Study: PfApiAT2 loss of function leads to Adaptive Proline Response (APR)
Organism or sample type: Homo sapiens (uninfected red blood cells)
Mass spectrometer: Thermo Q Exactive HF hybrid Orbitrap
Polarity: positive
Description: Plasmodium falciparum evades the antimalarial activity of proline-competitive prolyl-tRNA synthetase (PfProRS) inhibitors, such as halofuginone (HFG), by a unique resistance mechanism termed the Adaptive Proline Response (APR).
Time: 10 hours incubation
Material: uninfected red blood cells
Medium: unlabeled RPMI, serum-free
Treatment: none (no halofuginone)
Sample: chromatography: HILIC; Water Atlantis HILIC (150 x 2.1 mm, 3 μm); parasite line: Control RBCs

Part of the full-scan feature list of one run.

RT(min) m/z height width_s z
2.07 200.164 2.3e6 2 1
2.07 333.144 2.3e6 2 1
2.07 179.143 2.3e6 2 1
2.08 226.180 1.8e7 2 1
2.08 244.190 9.6e6 2 1
2.08 216.196 5.3e6 3 1
2.08 198.185 3.9e6 10 1
2.08 242.211 6.3e6 2 1
2.14 334.310 8.7e7 8 1
2.17 188.066 9.5e6 8 1
2.17 231.072 8.6e6 8 -
2.17 199.046 4.1e6 8 1
2.17 202.216 3.7e6 8 1
2.19 186.222 8.9e7 9 1
2.19 156.040 5.0e6 8 1
2.20 74.096 2.5e6 8 -
2.26 74.096 4.3e6 5 -
2.30 74.096 3.6e6 2 -
2.32 74.096 4.2e6 1 -
2.42 228.196 2.8e7 6 1
2.42 214.180 6.6e6 6 1
2.42 124.087 5.7e6 19 -
2.42 211.169 2.4e6 6 1
2.42 193.159 2.2e6 5 1
2.43 244.190 2.4e6 5 1
2.44 226.180 4.1e6 5 -
2.48 188.066 5.0e6 10 -
2.48 231.072 4.3e6 10 -
2.48 156.040 2.3e6 10 -
2.48 250.988 3.0e6 39 -
2.57 74.096 4.1e6 13 -
2.57 124.087 5.3e6 47 -
2.64 216.196 2.8e6 13 -
2.73 74.096 2.2e6 4 -
2.75 187.225 4.4e6 12 -
2.83 616.175 8.5e7 18 1
2.83 669.179 3.3e7 20 1
2.83 652.153 1.0e7 20 1
2.83 614.180 5.5e6 18 -
3.21 74.096 2.3e6 5 -
3.30 187.225 5.6e6 19 -
3.58 678.175 2.7e6 13 1
3.59 80.050 5.0e6 2 -
3.66 80.049 1.0e7 4 -
3.66 187.225 9.0e6 19 -
3.67 80.049 1.2e7 2 -
3.70 130.159 2.7e6 3 -
3.72 80.049 1.1e7 1 1
3.73 80.049 9.3e6 2 -
3.75 80.049 8.6e6 6 -
3.75 74.096 2.3e6 26 -
3.80 108.081 2.2e6 4 -
3.80 158.027 4.7e6 2 -
3.83 124.087 3.9e6 12 -
3.83 664.197 3.8e6 10 1
3.87 130.159 3.5e6 11 -
3.88 108.081 2.2e6 5 1
3.92 130.159 3.6e6 2 -
3.93 108.081 2.5e6 1 -
3.95 124.087 4.3e6 17 -
3.95 108.081 2.8e6 2 -
4.06 108.081 3.0e6 2 -
4.08 130.159 5.9e6 10 -
4.12 650.181 2.5e6 6 1
4.17 124.087 3.3e6 2 1
4.18 124.087 3.9e6 4 1
4.25 108.081 3.2e6 2 -
4.25 124.087 3.7e6 2 -
4.27 108.081 3.8e6 10 -
4.28 195.123 3.3e6 15 1
4.33 74.096 2.4e6 2 -
4.35 616.175 6.7e6 23 1
4.35 74.096 2.6e6 5 -
4.40 169.035 5.6e6 17 -
4.40 124.087 3.2e6 3 -
4.40 108.081 4.3e6 11 -
4.43 74.096 3.0e6 2 -
4.44 124.087 3.3e6 14 -
4.50 158.027 7.3e6 42 -
4.53 158.027 7.4e6 6 -
4.55 74.096 2.6e6 2 -
4.57 186.213 2.4e6 5 -
4.57 108.081 4.2e6 6 -
4.59 130.159 1.4e7 26 -
4.60 74.096 2.5e6 4 -
4.61 158.027 7.7e6 11 -
4.63 186.213 2.8e6 10 -
4.66 74.096 2.8e6 2 -
4.67 334.310 4.1e8 10 1
4.73 108.081 4.5e6 7 -
4.74 202.216 1.8e7 9 1
4.74 407.412 3.5e6 6 1
4.75 186.222 8.0e8 7 1
4.77 316.320 3.0e6 6 -
4.78 74.096 5.1e6 7 -
4.80 108.081 6.0e6 3 -
4.80 284.331 1.0e8 10 1
4.80 288.289 1.5e7 5 1
4.80 131.162 2.9e6 1 -
4.82 130.159 3.7e7 8 1
4.83 158.027 6.1e6 11 -
4.84 74.096 6.8e6 1 -
4.84 258.279 7.7e6 8 1
4.86 74.096 6.6e6 2 -
4.89 137.046 2.7e6 8 -
4.89 74.096 6.5e6 3 -
4.93 108.081 6.7e6 7 1
4.96 108.081 6.5e6 3 -
5.00 74.096 5.8e6 1 -
5.01 124.087 5.1e6 9 1
5.03 627.534 2.3e6 2 1
5.04 74.096 1.2e7 3 -
5.04 158.027 5.5e6 4 -
5.05 74.096 2.8e7 1 1
5.05 669.179 3.6e6 2 1
5.06 711.200 2.9e6 2 1
5.07 697.210 1.2e7 3 1
5.07 102.128 5.0e6 9 1
5.07 74.096 2.9e7 2 1
5.09 74.096 2.9e7 2 -
5.09 158.027 6.2e6 4 -
5.11 186.222 5.5e6 7 -
5.13 158.027 6.2e6 3 -
5.14 74.096 2.0e7 5 -
5.15 74.096 1.7e7 1 -
5.19 74.096 1.5e7 2 -
5.20 158.027 6.3e6 2 -
5.20 74.096 1.5e7 7 -
5.22 158.027 6.1e6 1 -
5.27 158.027 6.7e6 4 -
5.31 74.096 1.5e7 4 -
5.33 124.087 3.0e6 17 -
5.36 74.096 1.2e7 1 -
5.37 74.096 1.0e7 2 -
5.38 158.027 6.2e6 5 -
5.39 158.027 5.8e6 1 -
5.42 158.027 6.2e6 3 -
5.43 776.557 4.1e6 3 1
5.45 752.557 1.8e7 4 1
5.45 750.541 6.8e6 5 1
5.45 334.310 4.9e6 1 1
5.45 778.573 4.9e6 4 1
5.45 780.588 4.4e6 4 1
5.46 74.096 4.8e6 2 -
5.49 724.526 7.3e6 3 1
5.51 768.552 9.7e6 4 1
5.51 766.536 7.1e6 4 1
5.52 74.096 3.8e6 1 -
5.52 764.521 4.3e6 3 1
5.54 740.522 1.4e7 3 1
5.55 74.096 4.1e6 2 -
5.55 158.027 5.6e6 6 -
5.57 742.537 9.8e6 3 1
5.57 744.552 6.3e6 3 1
5.57 158.027 5.7e6 1 -
5.57 746.568 2.8e6 3 1
5.58 334.310 2.6e7 4 1
5.60 718.537 1.4e7 3 1
5.60 716.521 1.0e7 3 1
5.60 74.096 4.5e6 1 -
5.62 158.027 6.0e6 3 -
5.62 74.096 5.1e6 2 -
5.64 74.096 5.5e6 1 -
5.64 332.331 2.8e6 4 1
5.64 182.985 2.7e6 2 1
5.64 136.062 2.4e6 4 -
5.65 158.027 6.1e6 1 -
5.65 74.096 6.2e6 3 -
5.69 74.096 6.8e6 2 -
5.70 186.222 1.1e8 4 1
5.70 616.176 7.2e7 9 1
5.70 614.180 4.2e6 9 1
5.70 304.299 2.5e6 4 1
5.70 124.087 2.2e6 5 -
5.73 334.310 2.4e8 4 1
5.74 158.027 7.2e6 2 -
5.86 284.331 6.1e7 8 1
5.87 288.289 9.1e6 8 -
5.87 202.216 6.8e6 7 -
5.87 74.096 7.6e6 2 -
5.89 74.096 6.3e6 1 -
5.91 74.096 6.3e6 4 -
5.92 186.222 4.0e8 6 1
5.92 214.253 2.2e7 5 1
5.92 258.279 6.1e6 13 1
5.92 407.412 3.2e6 4 1
5.92 230.248 2.7e6 5 1
5.95 131.162 4.3e6 7 -
5.96 215.093 5.4e6 253 1
5.97 182.985 2.5e6 1 1
5.97 284.331 4.9e7 4 1
5.99 158.027 7.2e6 43 -
6.03 288.289 7.1e6 5 -
6.03 130.159 8.8e7 8 1
6.06 74.096 7.2e6 2 -
6.07 228.268 1.4e7 5 1
6.10 131.162 4.4e6 3 -
6.11 258.279 4.0e6 4 1
6.12 131.162 4.0e6 4 -
6.12 74.096 7.5e6 1 -
